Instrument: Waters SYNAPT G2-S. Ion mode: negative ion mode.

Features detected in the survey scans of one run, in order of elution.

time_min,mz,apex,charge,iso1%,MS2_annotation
6.29,267.123,6.7e3,-,-,
6.29,427.177,3.5e3,-,-,
6.29,548.305,2.6e3,-,-,
6.29,213.149,2.6e3,-,-,
6.29,475.216,1.9e3,-,-,
6.37,541.262,5.7e5,-,-,
6.37,433.205,3.9e4,1,20,C20H33O10-
6.37,525.266,3.0e4,1,33,
6.37,543.268,2.9e4,-,-,
6.37,273.169,1.4e4,1,15,
6.37,327.143,1.0e4,-,-,
6.37,213.113,7.1e3,-,-,
6.37,475.252,3.8e3,-,-,
6.37,276.126,2.5e3,-,-,
6.37,503.248,2.4e3,1,33,
6.37,235.094,2.2e3,-,-,
6.43,479.226,5.6e4,1,27,
6.43,511.251,2.2e4,1,28,
6.43,483.257,7.8e3,1,33,
6.43,246.074,6.6e3,2,29,
6.43,455.187,6.2e3,1,21,
6.43,339.053,4.4e3,-,-,
6.43,547.213,3.7e3,1,51,
6.43,405.175,2.7e3,-,-,
6.43,395.131,2.3e3,-,-,
6.43,331.175,2.2e3,-,-,
6.51,481.241,8.9e4,1,25,
6.51,385.167,4.1e4,1,20,C19H29O6S-
6.51,377.216,8.0e3,1,22,
6.51,549.228,6.5e3,1,42,
6.51,511.285,6.0e3,-,-,
6.51,167.108,5.2e3,-,-,
6.51,469.169,4.2e3,-,-,
6.51,165.092,3.2e3,-,-,
6.51,477.232,3.1e3,1,36,
6.51,269.138,2.6e3,-,-,
6.51,501.231,2.4e3,-,-,
6.51,291.121,2.4e3,-,-,
6.51,325.201,2.3e3,-,-,
6.51,295.165,2.3e3,-,-,
6.51,259.154,2.0e3,-,-,
6.51,231.051,1.9e3,2,27,
6.57,369.172,3.2e4,-,-,
6.57,343.139,3.0e4,-,-,
6.57,175.025,1.4e4,1,8,
6.57,429.175,1.3e4,1,22,
6.57,477.211,7.9e3,-,-,
6.57,443.191,7.7e3,-,-,
6.57,403.195,4.3e3,1,32,
6.57,417.174,2.9e3,-,-,
6.57,463.252,2.9e3,-,-,
6.57,523.215,2.9e3,1,44,
6.57,451.156,2.5e3,-,-,
6.57,376.212,2.4e3,-,-,
6.57,629.350,2.1e3,-,-,
6.65,411.201,4.6e4,1,23,
6.65,429.212,3.7e4,1,23,
6.65,505.263,2.5e4,1,26,
6.65,523.253,1.9e4,-,-,
6.65,481.170,1.4e4,-,-,
6.65,509.274,1.1e4,-,-,
6.65,391.195,1.1e4,-,-,
6.65,643.368,1.0e4,-,-,
6.65,113.024,9.9e3,1,8,
6.65,464.300,9.3e3,-,-,
6.65,411.126,7.4e3,-,-,
6.65,413.179,6.5e3,-,-,
6.65,215.129,5.6e3,-,-,
6.65,225.113,5.4e3,-,-,
6.65,331.139,5.3e3,-,-,
6.65,300.127,5.0e3,-,-,
6.65,479.188,4.6e3,-,-,
6.65,530.295,3.0e3,-,-,
6.65,747.377,2.6e3,-,-,
6.65,299.186,2.3e3,-,-,
6.65,313.165,2.1e3,-,-,
6.65,387.238,1.9e3,-,-,
6.71,329.160,3.7e4,1,17,
6.71,526.247,2.9e4,1,33,
6.71,463.233,1.6e4,-,-,
6.71,367.212,4.0e3,-,-,
6.71,491.227,4.0e3,-,-,
6.71,483.184,3.1e3,-,-,
6.71,281.139,3.0e3,-,-,
6.71,507.220,2.7e3,1,42,
6.71,397.147,2.6e3,-,-,
6.71,387.201,2.4e3,-,-,
6.71,297.171,2.0e3,-,-,
6.71,427.232,1.9e3,1,28,
6.77,305.160,8.6e4,-,-,
6.77,427.196,4.8e4,1,22,
6.77,249.112,6.8e3,-,-,
6.77,193.035,5.2e3,-,-,
6.77,495.184,4.4e3,-,-,
6.77,315.181,3.8e3,-,-,
6.77,528.286,3.4e3,-,-,
6.77,437.178,3.0e3,-,-,
6.77,405.212,2.7e3,-,-,
6.77,383.170,2.3e3,-,-,
6.77,505.206,2.1e3,-,-,
6.85,435.222,1.3e5,-,-,
6.85,481.206,4.8e4,-,-,
6.85,227.129,1.9e4,-,-,
6.85,457.205,1.7e4,1,22,
6.85,467.263,1.4e4,-,-,
6.85,503.189,1.1e4,-,-,
6.85,297.181,7.2e3,-,-,
6.85,459.221,4.2e3,1,23,
6.85,407.279,4.2e3,-,-,
6.85,333.206,3.4e3,-,-,
6.85,349.201,3.1e3,-,-,
6.85,441.138,3.0e3,-,-,
6.85,451.193,2.9e3,-,-,
6.85,290.143,2.8e3,-,-,
6.85,419.192,2.4e3,-,-,
6.85,515.283,2.3e3,-,-,
6.85,519.315,2.2e3,-,-,
6.85,415.231,2.2e3,-,-,
6.85,499.289,2.0e3,-,-,
6.91,613.357,1.1e5,-,-,
6.91,509.274,6.3e4,1,26,
6.91,469.225,1.1e4,1,29,
6.91,302.143,6.9e3,-,-,
6.91,497.200,4.0e3,-,-,
6.91,441.247,2.3e3,-,-,
6.91,327.181,2.1e3,-,-,
6.91,339.180,2.1e3,-,-,
6.91,239.128,1.9e3,-,-,
6.91,493.242,1.9e3,-,-,
6.99,461.238,7.4e4,1,24,
6.99,367.157,5.7e4,1,20,
6.99,583.310,3.2e4,-,-,
6.99,345.154,2.6e4,1,21,
6.99,415.196,2.5e4,1,25,
6.99,567.315,1.2e4,-,-,
6.99,483.219,1.1e4,1,22,
6.99,624.337,1.1e4,-,-,
6.99,641.351,5.7e3,1,47,
6.99,497.273,4.8e3,1,34,
6.99,377.180,3.6e3,-,-,
6.99,511.216,2.2e3,-,-,
7.05,528.262,1.1e5,1,26,C26H42NO8S-
7.05,627.372,4.2e4,-,-,
7.05,511.288,2.1e4,-,-,
7.05,391.196,1.6e4,-,-,
7.05,229.144,1.1e4,-,-,
7.05,448.305,1.1e4,-,-,
7.05,431.226,4.3e3,1,34,
7.05,232.058,3.2e3,2,42,
7.05,413.141,2.7e3,-,-,
7.05,251.127,2.6e3,-,-,
7.05,399.183,2.0e3,-,-,
7.05,453.247,1.9e3,-,-,
7.13,465.246,1.2e6,1,24,
7.13,417.210,1.1e5,1,21,
7.13,533.233,5.4e4,-,-,
7.13,443.153,4.1e4,-,-,
7.13,378.099,1.3e4,-,-,
7.13,439.193,9.8e3,-,-,
7.13,611.340,8.3e3,-,-,
7.13,267.122,3.3e3,-,-,
7.13,241.143,3.0e3,-,-,
7.13,457.242,2.6e3,1,25,
7.13,455.226,2.3e3,1,35,
7.13,626.357,2.3e3,-,-,
7.13,539.282,2.0e3,-,-,
7.19,369.172,7.7e5,1,19,
7.19,413.215,2.3e4,1,22,
7.19,463.252,1.3e4,1,25,
7.19,487.251,8.2e3,1,26,
7.19,343.174,5.2e3,-,-,
7.19,287.610,3.3e3,2,28,
7.19,304.157,3.2e3,-,-,
7.25,471.239,3.5e4,1,24,
7.25,509.272,3.2e4,-,-,
7.25,607.344,9.6e3,1,33,
7.25,493.221,3.7e3,-,-,
7.25,485.236,3.2e3,-,-,
7.25,288.616,2.7e3,-,-,
7.25,455.262,2.7e3,1,30,
7.25,443.263,2.4e3,-,-,
7.33,489.267,1.1e5,1,25,
7.33,495.293,9.5e4,-,-,
7.33,419.226,3.4e4,1,21,
7.33,511.251,2.1e4,-,-,
7.33,280.621,8.4e3,2,31,
7.33,238.076,6.9e3,2,28,
7.33,443.226,5.1e3,1,23,
7.33,353.231,4.0e3,-,-,
7.39,567.314,1.7e4,-,-,
7.39,431.227,1.4e4,-,-,
7.39,245.066,6.5e3,2,22,
7.39,471.258,3.2e3,1,33,
7.39,315.180,2.8e3,-,-,
7.39,457.278,2.3e3,1,37,
7.39,444.271,2.2e3,-,-,
7.39,469.278,2.2e3,1,44,
7.39,469.241,2.0e3,1,28,
7.39,447.255,1.9e3,-,-,
7.47,493.278,3.0e4,1,26,
